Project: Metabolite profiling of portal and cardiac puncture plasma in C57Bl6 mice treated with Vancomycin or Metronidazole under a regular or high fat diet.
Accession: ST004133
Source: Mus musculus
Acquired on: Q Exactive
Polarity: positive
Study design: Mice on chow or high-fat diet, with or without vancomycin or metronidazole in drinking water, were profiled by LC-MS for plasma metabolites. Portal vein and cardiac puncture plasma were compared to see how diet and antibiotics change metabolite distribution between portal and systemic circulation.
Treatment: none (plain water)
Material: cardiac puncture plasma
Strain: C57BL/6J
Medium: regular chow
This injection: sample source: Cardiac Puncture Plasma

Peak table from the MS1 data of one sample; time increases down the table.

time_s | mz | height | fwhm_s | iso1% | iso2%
21 | 140.999 | 2.4e6 | 2 | 5 | -
21 | 72.080 | 2.7e5 | 3 | - | -
21 | 204.048 | 1.5e6 | 246 | - | -
21 | 186.195 | 6.8e5 | 3 | 10 | -
21 | 242.257 | 2.8e6 | 2 | 15 | -
21 | 144.137 | 2.6e6 | 3 | 9 | -
21 | 240.242 | 2.5e6 | 2 | 14 | -
21 | 171.184 | 2.5e6 | 2 | 10 | -
21 | 199.216 | 2.3e6 | 2 | 12 | 10
21 | 146.172 | 1.2e6 | 3 | - | -
21 | 141.138 | 1.2e6 | 2 | 11 | -
21 | 117.138 | 9.8e5 | 4 | 7 | -
21 | 101.119 | 8.7e5 | 1 | - | -
21 | 118.122 | 6.6e5 | 2 | - | -
21 | 111.091 | 6.6e5 | 2 | - | -
21 | 130.158 | 5.7e5 | 2 | 10 | -
21 | 187.216 | 5.1e5 | 2 | - | -
21 | 212.211 | 4.9e5 | 3 | 14 | -
21 | 216.242 | 4.3e5 | 2 | - | -
21 | 88.075 | 4.3e5 | 3 | - | -
21 | 187.179 | 4.2e5 | 2 | - | -
21 | 116.106 | 3.8e5 | 4 | - | -
21 | 244.273 | 3.4e5 | 2 | 20 | -
21 | 87.091 | 3.1e5 | 2 | - | -
21 | 157.169 | 3.0e5 | 2 | - | -
21 | 184.180 | 2.9e5 | 2 | - | -
21 | 146.153 | 2.6e5 | 2 | - | -
21 | 161.164 | 2.5e5 | 2 | - | -
21 | 188.211 | 2.3e5 | 3 | - | -
21 | 104.106 | 2.1e5 | 1 | - | -
21 | 758.562 | 2.0e5 | 4 | 57 | -
22 | 284.205 | 6.8e5 | 5 | - | -
22 | 118.064 | 4.6e5 | 4 | - | -
22 | 212.073 | 4.3e5 | 2 | 10 | 25
22 | 135.101 | 4.2e5 | 5 | - | -
22 | 101.621 | 2.1e5 | 2 | - | -
22 | 79.021 | 8.1e5 | 2 | - | -
23 | 240.179 | 1.0e6 | 9 | 12 | -
23 | 163.132 | 1.1e6 | 36 | - | -
23 | 103.130 | 1.6e6 | 1 | - | -
